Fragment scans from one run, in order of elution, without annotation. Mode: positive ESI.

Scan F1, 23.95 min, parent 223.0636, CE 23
- Very strong [50-100%]: 223.064
- Strong [15-50%]: 65.896 / 71.906 / 84.943 / 135.123

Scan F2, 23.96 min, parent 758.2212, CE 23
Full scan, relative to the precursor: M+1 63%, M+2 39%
- Very strong [50-100%]: 299.062 / 429.089 / 503.109
- Strong [15-50%]: 149.045 / 221.085 / 281.051 / 341.019 / 355.069 / 359.029 / 415.037

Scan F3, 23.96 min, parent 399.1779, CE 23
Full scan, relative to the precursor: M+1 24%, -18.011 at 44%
- Very strong [50-100%]: 399.177
- Weak [0-4%]: 56.032 / 56.070 / 75.059 / 91.908

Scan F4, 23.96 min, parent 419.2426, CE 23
- Very strong [50-100%]: 103.091 / 185.163 / 202.229 / 207.134 / 328.955

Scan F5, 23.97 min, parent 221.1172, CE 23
- Very strong [50-100%]: 221.117
- Strong [15-50%]: 90.977
- Medium [4-15%]: 52.896 / 130.944 / 153.811 / 189.886

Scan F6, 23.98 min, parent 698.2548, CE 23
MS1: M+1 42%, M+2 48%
- Very strong [50-100%]: 151.869 / 202.089 / 221.085 / 228.960 / 295.103

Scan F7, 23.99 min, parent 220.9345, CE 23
- Very strong [50-100%]: 90.977
- Strong [15-50%]: 176.146 / 202.089 / 212.192 / 218.134

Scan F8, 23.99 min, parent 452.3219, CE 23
- Very strong [50-100%]: 53.386 / 68.686 / 84.322 / 123.199 / 172.563 / 192.399 / 211.781 / 213.625 / 220.018 / 292.165

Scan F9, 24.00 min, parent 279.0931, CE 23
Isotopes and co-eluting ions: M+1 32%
- Very strong [50-100%]: 279.093
- Medium [4-15%]: 66.046 / 83.948 / 138.035 / 193.904 / 202.089

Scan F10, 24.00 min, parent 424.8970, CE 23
- Very strong [50-100%]: 228.970
- Strong [15-50%]: 61.035 / 202.089 / 208.174 / 262.153 / 300.124 / 337.389 / 419.110

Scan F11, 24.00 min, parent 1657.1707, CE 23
- Very strong [50-100%]: 161.216 / 205.775 / 253.118 / 287.712 / 371.121 / 514.500 / 1150.372 / 1365.304 / 1394.699 / 1620.456

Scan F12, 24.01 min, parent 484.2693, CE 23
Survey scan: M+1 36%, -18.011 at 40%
- Very strong [50-100%]: 90.869 / 98.985 / 153.191 / 228.958 / 228.972 / 484.273
- Strong [15-50%]: 67.931 / 159.971

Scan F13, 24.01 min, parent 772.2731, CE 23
- Very strong [50-100%]: 80.948 / 100.643 / 145.665 / 482.277 / 680.831

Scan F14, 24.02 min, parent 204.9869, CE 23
- Very strong [50-100%]: 202.078 / 204.987
- Strong [15-50%]: 88.978
- Medium [4-15%]: 81.081 / 84.959 / 122.031 / 163.129

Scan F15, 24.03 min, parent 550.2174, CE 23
- Very strong [50-100%]: 202.078
- Strong [15-50%]: 98.948 / 132.056 / 228.959 / 228.971 / 355.015 / 481.270 / 521.456 / 548.418

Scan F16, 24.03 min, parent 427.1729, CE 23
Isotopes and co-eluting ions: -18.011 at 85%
- Very strong [50-100%]: 202.077 / 427.173
- Strong [15-50%]: 56.965 / 71.078 / 117.931 / 138.983 / 198.787 / 202.068 / 228.961

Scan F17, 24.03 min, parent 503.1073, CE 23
- Very strong [50-100%]: 202.078 / 299.062
- Strong [15-50%]: 68.097 / 164.897 / 167.055 / 281.052 / 341.370 / 347.686 / 359.031 / 415.038

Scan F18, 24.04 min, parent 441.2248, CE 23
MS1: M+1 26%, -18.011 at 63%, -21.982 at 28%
- Very strong [50-100%]: 441.225
- Medium [4-15%]: 202.078 / 228.967
- Weak [0-4%]: 80.948 / 122.997 / 218.259 / 220.871 / 261.944 / 347.059 / 369.915

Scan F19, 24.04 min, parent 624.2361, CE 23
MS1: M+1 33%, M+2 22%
- Very strong [50-100%]: 202.078
- Strong [15-50%]: 228.961 / 228.974
- Medium [4-15%]: 73.062 / 77.929 / 433.486

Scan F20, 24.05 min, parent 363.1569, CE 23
- Very strong [50-100%]: 202.078 / 363.157
- Strong [15-50%]: 123.088 / 203.083 / 228.964 / 233.053
- Medium [4-15%]: 107.852 / 128.930

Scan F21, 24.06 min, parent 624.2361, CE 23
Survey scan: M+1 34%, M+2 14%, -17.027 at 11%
- Very strong [50-100%]: 202.078 / 228.958 / 228.973
- Strong [15-50%]: 75.001 / 76.031 / 111.938 / 153.991

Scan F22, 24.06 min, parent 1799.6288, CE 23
- Very strong [50-100%]: 202.077
- Strong [15-50%]: 203.081 / 228.961 / 347.851 / 492.472 / 562.516 / 615.383 / 1445.634 / 1489.227

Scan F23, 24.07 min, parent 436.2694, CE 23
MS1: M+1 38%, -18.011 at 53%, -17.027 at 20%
- Very strong [50-100%]: 182.142 / 210.187 / 211.181 / 228.961

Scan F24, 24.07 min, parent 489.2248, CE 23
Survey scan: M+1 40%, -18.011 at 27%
- Very strong [50-100%]: 489.225
- Medium [4-15%]: 53.053 / 60.960 / 92.925 / 163.000 / 211.139 / 282.785 / 311.748 / 340.143 / 418.993

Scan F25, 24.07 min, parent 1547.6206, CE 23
- Very strong [50-100%]: 247.896 / 318.395 / 367.913 / 369.851 / 409.093 / 509.260 / 1319.908

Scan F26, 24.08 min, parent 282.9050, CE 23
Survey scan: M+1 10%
- Very strong [50-100%]: 73.533 / 106.791 / 108.832 / 131.000 / 134.187 / 152.078 / 200.375 / 202.371 / 249.542

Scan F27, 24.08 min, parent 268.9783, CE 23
- Very strong [50-100%]: 228.963
- Strong [15-50%]: 60.746 / 61.770 / 75.890 / 80.102

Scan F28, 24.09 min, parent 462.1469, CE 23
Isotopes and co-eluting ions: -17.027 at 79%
- Very strong [50-100%]: 50.949 / 70.096 / 162.115 / 228.972 / 379.799 / 380.455 / 404.078

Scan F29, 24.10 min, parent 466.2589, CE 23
- Very strong [50-100%]: 202.066 / 228.971
- Strong [15-50%]: 151.914 / 212.787

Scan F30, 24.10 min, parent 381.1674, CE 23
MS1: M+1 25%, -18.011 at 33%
- Very strong [50-100%]: 381.167
- Medium [4-15%]: 136.821 / 208.831 / 235.889 / 373.788

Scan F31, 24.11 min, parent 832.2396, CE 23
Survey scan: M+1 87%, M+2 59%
- Very strong [50-100%]: 355.070
- Strong [15-50%]: 202.089 / 299.062 / 429.088
- Medium [4-15%]: 107.967 / 221.085 / 228.968 / 281.052 / 359.029 / 503.108

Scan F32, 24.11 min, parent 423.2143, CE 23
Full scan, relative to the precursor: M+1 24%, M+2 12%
- Very strong [50-100%]: 423.214
- Medium [4-15%]: 55.995 / 113.137 / 149.123 / 177.849 / 228.965 / 239.794 / 255.883 / 270.705 / 308.335

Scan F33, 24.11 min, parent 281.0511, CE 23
- Very strong [50-100%]: 228.962 / 281.051
- Strong [15-50%]: 202.053 / 265.264

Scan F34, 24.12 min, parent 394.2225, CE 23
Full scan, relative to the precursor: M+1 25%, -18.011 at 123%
- Very strong [50-100%]: 61.046 / 63.892 / 105.881 / 165.937 / 228.965 / 329.254

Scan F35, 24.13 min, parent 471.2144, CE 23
- Very strong [50-100%]: 471.214
- Strong [15-50%]: 134.055 / 338.953
- Medium [4-15%]: 51.005 / 140.016

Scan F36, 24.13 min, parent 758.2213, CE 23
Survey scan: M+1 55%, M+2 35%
- Very strong [50-100%]: 299.061 / 429.088 / 503.108
- Strong [15-50%]: 149.045 / 221.085 / 239.095 / 281.051 / 355.069 / 359.028 / 415.035

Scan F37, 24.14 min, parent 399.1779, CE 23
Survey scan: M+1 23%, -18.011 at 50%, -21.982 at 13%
- Very strong [50-100%]: 399.178
- Weak [0-4%]: 59.978 / 214.111 / 228.963 / 302.110

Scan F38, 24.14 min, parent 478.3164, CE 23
- Very strong [50-100%]: 139.991 / 170.142 / 228.967 / 438.895 / 451.197

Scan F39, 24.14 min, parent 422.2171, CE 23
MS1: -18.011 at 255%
- Very strong [50-100%]: 55.369 / 85.247 / 96.594 / 102.534 / 127.341 / 167.546 / 192.074 / 202.089 / 209.300 / 312.612

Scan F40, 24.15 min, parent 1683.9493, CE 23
- Very strong [50-100%]: 154.618 / 237.592 / 609.081 / 821.247

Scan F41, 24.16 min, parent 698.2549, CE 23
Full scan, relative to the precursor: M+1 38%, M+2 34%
- Very strong [50-100%]: 79.924 / 202.089 / 228.967 / 295.104 / 364.197 / 534.366
- Strong [15-50%]: 91.022 / 173.829 / 422.842 / 634.266

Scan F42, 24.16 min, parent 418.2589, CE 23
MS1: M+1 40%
- Very strong [50-100%]: 50.986 / 202.089 / 228.964
- Strong [15-50%]: 75.913 / 103.886 / 121.115 / 403.483

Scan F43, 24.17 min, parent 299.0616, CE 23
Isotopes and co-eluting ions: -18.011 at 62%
- Very strong [50-100%]: 52.902 / 123.995 / 225.127

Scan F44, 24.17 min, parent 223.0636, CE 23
- Very strong [50-100%]: 223.063
- Strong [15-50%]: 70.054 / 84.938 / 85.933 / 89.911 / 99.050

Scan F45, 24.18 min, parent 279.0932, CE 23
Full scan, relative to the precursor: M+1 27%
- Very strong [50-100%]: 279.093
- Medium [4-15%]: 61.077 / 106.135 / 139.912 / 149.851

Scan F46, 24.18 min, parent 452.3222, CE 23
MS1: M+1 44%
- Very strong [50-100%]: 65.407 / 69.471 / 76.276 / 77.631 / 81.746 / 112.906 / 119.824 / 138.210

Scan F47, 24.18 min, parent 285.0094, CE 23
- Very strong [50-100%]: 147.907 / 202.089
- Strong [15-50%]: 86.011

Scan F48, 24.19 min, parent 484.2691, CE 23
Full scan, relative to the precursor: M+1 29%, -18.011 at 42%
- Very strong [50-100%]: 484.273
- Strong [15-50%]: 210.872 / 227.885 / 228.970 / 446.856

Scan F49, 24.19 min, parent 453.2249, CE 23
- Very strong [50-100%]: 453.223
- Strong [15-50%]: 51.048 / 51.982 / 97.862 / 151.072 / 156.170 / 175.855 / 212.995 / 244.035 / 268.076

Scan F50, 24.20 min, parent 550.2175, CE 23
- Very strong [50-100%]: 68.901 / 96.022 / 99.919 / 103.114 / 131.125 / 221.102 / 228.962 / 231.147 / 237.119

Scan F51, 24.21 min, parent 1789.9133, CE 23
- Very strong [50-100%]: 175.868 / 220.822 / 224.542 / 239.698 / 277.557 / 356.430 / 395.049 / 476.605 / 838.923 / 1093.347

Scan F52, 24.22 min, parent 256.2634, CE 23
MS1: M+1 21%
- Very strong [50-100%]: 256.263
- Weak [0-4%]: 228.968

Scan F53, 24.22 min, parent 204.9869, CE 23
- Very strong [50-100%]: 204.987
- Strong [15-50%]: 176.894
- Medium [4-15%]: 54.944 / 199.113

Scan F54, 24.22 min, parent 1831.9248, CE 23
- Very strong [50-100%]: 202.089 / 259.791 / 267.435 / 274.552 / 305.842 / 561.437 / 897.471 / 1082.676 / 1424.863
- Strong [15-50%]: 251.204

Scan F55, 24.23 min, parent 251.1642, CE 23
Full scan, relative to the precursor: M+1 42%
- Very strong [50-100%]: 228.972 / 251.164
- Strong [15-50%]: 104.078 / 135.080 / 219.999

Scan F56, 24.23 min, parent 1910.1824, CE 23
- Very strong [50-100%]: 228.971
- Strong [15-50%]: 228.956 / 273.690 / 274.716 / 432.073 / 510.933 / 535.497 / 914.046 / 1141.216 / 1219.611

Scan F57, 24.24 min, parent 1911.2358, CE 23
- Very strong [50-100%]: 202.089 / 268.965 / 294.211 / 324.133 / 501.943 / 525.060 / 636.535 / 777.027 / 952.872 / 1205.907

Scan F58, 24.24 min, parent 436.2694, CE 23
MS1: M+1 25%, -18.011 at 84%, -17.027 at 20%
- Very strong [50-100%]: 55.027 / 55.055 / 125.963 / 196.181 / 228.959 / 228.971 / 304.120
- Strong [15-50%]: 79.068

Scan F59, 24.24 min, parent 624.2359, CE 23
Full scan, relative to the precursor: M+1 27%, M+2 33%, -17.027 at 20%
- Very strong [50-100%]: 108.034 / 110.852 / 228.970 / 263.976 / 474.972 / 521.665

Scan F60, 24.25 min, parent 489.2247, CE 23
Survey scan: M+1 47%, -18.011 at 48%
- Very strong [50-100%]: 489.225
- Medium [4-15%]: 54.732 / 62.403 / 63.413 / 78.716 / 79.681 / 84.579 / 85.377 / 230.111

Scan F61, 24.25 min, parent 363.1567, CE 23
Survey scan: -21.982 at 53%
- Very strong [50-100%]: 363.157
- Strong [15-50%]: 59.879 / 68.836 / 76.336 / 88.422 / 104.089 / 108.950 / 121.746 / 131.741 / 263.429

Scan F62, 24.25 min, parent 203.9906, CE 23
- Very strong [50-100%]: 203.990
- Strong [15-50%]: 49.928 / 179.923

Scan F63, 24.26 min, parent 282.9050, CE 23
- Very strong [50-100%]: 70.976 / 189.062 / 202.066 / 202.089
- Strong [15-50%]: 112.915

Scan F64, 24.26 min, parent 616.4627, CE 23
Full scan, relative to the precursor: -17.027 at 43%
- Very strong [50-100%]: 64.977 / 112.113 / 228.965 / 353.335 / 353.709 / 419.457 / 529.925 / 540.282

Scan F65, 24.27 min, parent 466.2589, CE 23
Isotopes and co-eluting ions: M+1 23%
- Very strong [50-100%]: 228.960 / 228.976
- Strong [15-50%]: 89.054 / 334.707 / 349.907 / 406.035

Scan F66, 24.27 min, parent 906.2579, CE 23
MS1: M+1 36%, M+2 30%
- Very strong [50-100%]: 228.966
- Strong [15-50%]: 141.842 / 202.089 / 281.052 / 355.072 / 387.231 / 897.501
- Medium [4-15%]: 107.967 / 189.064 / 387.417

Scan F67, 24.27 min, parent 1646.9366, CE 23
- Very strong [50-100%]: 325.128 / 1041.481 / 1088.327 / 1395.623

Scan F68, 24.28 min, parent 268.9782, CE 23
- Very strong [50-100%]: 202.077
- Strong [15-50%]: 123.151 / 134.923 / 228.967 / 258.061

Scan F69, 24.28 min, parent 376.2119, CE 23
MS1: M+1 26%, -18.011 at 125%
- Very strong [50-100%]: 202.078 / 228.970
- Strong [15-50%]: 55.042 / 99.128 / 148.826 / 228.956 / 340.754

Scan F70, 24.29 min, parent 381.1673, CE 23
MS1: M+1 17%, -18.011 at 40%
- Very strong [50-100%]: 381.167
- Strong [15-50%]: 202.078
- Medium [4-15%]: 59.925 / 108.014 / 165.840 / 215.806 / 228.964

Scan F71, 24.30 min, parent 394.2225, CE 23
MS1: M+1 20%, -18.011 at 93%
- Very strong [50-100%]: 202.078
- Strong [15-50%]: 191.877 / 319.372
- Medium [4-15%]: 74.969 / 78.979

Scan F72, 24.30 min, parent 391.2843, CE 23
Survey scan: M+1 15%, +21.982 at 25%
- Very strong [50-100%]: 202.078 / 228.966
- Medium [4-15%]: 78.010 / 87.043 / 144.879

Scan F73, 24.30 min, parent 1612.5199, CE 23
- Very strong [50-100%]: 202.078 / 228.959 / 228.975
- Strong [15-50%]: 151.208 / 182.904 / 198.078 / 205.770

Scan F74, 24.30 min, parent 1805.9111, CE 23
- Very strong [50-100%]: 202.078 / 228.962
- Strong [15-50%]: 226.972 / 236.755 / 267.378 / 493.426 / 506.389 / 703.696 / 888.112 / 1426.745

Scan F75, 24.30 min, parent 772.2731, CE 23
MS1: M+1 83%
- Very strong [50-100%]: 202.078
- Strong [15-50%]: 80.948 / 86.965 / 130.077 / 203.082 / 392.406

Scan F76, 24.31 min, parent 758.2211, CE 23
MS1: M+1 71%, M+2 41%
- Very strong [50-100%]: 281.051 / 299.062 / 429.089 / 503.107
- Strong [15-50%]: 202.078 / 221.085 / 239.095 / 355.070 / 359.029 / 415.037

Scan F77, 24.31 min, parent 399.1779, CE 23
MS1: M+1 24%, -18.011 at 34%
- Very strong [50-100%]: 399.178
- Medium [4-15%]: 202.078 / 228.970
- Weak [0-4%]: 63.067 / 122.091 / 228.957 / 260.013

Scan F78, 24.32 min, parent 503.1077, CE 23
- Very strong [50-100%]: 202.078 / 299.062
- Strong [15-50%]: 149.045 / 281.052 / 415.037
- Medium [4-15%]: 63.989 / 90.961 / 294.948 / 313.314 / 355.060

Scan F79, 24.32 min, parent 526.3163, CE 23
- Very strong [50-100%]: 95.866 / 103.932 / 215.753 / 354.206 / 483.585

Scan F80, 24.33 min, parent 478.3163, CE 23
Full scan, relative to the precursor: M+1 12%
- Very strong [50-100%]: 63.268 / 78.731 / 81.687 / 89.817 / 132.437 / 170.729 / 203.893 / 256.908 / 273.651 / 408.583

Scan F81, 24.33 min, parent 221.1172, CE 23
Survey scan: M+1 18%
- Very strong [50-100%]: 221.117
- Strong [15-50%]: 90.977
- Medium [4-15%]: 68.943 / 82.915

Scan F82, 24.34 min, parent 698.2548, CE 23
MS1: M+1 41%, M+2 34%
- Very strong [50-100%]: 108.926 / 163.962 / 181.917 / 215.274 / 228.969 / 295.104 / 492.132

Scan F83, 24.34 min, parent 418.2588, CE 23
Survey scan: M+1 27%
- Very strong [50-100%]: 54.904 / 68.064 / 91.887 / 228.969 / 352.749
- Strong [15-50%]: 67.905 / 70.943

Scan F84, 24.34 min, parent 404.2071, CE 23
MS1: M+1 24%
- Very strong [50-100%]: 83.874 / 320.717 / 354.945 / 375.743

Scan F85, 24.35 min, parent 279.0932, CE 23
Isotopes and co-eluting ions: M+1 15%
- Very strong [50-100%]: 279.093
- Medium [4-15%]: 57.899 / 121.122 / 228.962

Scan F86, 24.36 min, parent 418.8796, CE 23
- Very strong [50-100%]: 92.128 / 181.885 / 228.960 / 261.114 / 282.904 / 389.472 / 398.231

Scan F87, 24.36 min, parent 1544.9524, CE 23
- Very strong [50-100%]: 166.765 / 400.194 / 1279.086

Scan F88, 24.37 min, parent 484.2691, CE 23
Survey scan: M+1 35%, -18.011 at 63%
- Very strong [50-100%]: 122.930 / 202.089 / 228.962 / 272.177 / 280.969
- Strong [15-50%]: 85.031 / 150.016

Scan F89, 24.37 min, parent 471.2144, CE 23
- Very strong [50-100%]: 471.216
- Strong [15-50%]: 65.961 / 91.026 / 132.121 / 171.005

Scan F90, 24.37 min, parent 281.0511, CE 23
- Very strong [50-100%]: 281.052
- Strong [15-50%]: 59.976 / 79.952 / 118.858

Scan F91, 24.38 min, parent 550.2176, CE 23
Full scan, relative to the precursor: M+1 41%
- Very strong [50-100%]: 153.137 / 173.868 / 228.969
- Strong [15-50%]: 77.935 / 142.848 / 321.658

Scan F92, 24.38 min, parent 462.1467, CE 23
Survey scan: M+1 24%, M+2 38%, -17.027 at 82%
- Very strong [50-100%]: 78.871 / 136.075 / 136.145 / 228.969 / 277.305

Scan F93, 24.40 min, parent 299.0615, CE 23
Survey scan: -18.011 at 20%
- Very strong [50-100%]: 228.966
- Strong [15-50%]: 225.128
- Medium [4-15%]: 77.110 / 166.848 / 198.780 / 284.281

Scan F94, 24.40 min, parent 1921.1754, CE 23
- Very strong [50-100%]: 184.108 / 318.426 / 586.193 / 1176.724

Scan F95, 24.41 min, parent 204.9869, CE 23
- Very strong [50-100%]: 204.987
- Medium [4-15%]: 72.892

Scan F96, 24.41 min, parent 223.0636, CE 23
- Very strong [50-100%]: 223.063
- Strong [15-50%]: 181.848 / 181.860

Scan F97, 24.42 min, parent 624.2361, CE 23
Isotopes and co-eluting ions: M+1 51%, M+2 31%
- Very strong [50-100%]: 101.089 / 228.962 / 229.754 / 260.126 / 532.166

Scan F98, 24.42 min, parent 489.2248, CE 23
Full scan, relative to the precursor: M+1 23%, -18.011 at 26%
- Very strong [50-100%]: 489.224
- Medium [4-15%]: 88.107 / 275.713 / 341.163 / 344.863 / 400.987 / 411.178

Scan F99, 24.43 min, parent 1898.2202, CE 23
- Very strong [50-100%]: 156.702 / 187.042 / 191.721 / 277.574 / 283.483 / 608.727 / 826.959 / 981.520 / 994.167 / 1409.535

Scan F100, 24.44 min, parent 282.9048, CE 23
- Very strong [50-100%]: 50.990 / 77.028 / 111.857 / 147.134 / 194.185 / 228.966
- Strong [15-50%]: 180.203 / 218.107 / 242.183 / 263.085

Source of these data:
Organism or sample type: Homo sapiens
MS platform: Thermo Orbitrap Exploris 240
Material: cultured fibroblast cells
Treatment: HCMV infection (TB40/E-GFP)
Strain: HFF-hTERT fibroblasts
Time: 48 hours post infection
Run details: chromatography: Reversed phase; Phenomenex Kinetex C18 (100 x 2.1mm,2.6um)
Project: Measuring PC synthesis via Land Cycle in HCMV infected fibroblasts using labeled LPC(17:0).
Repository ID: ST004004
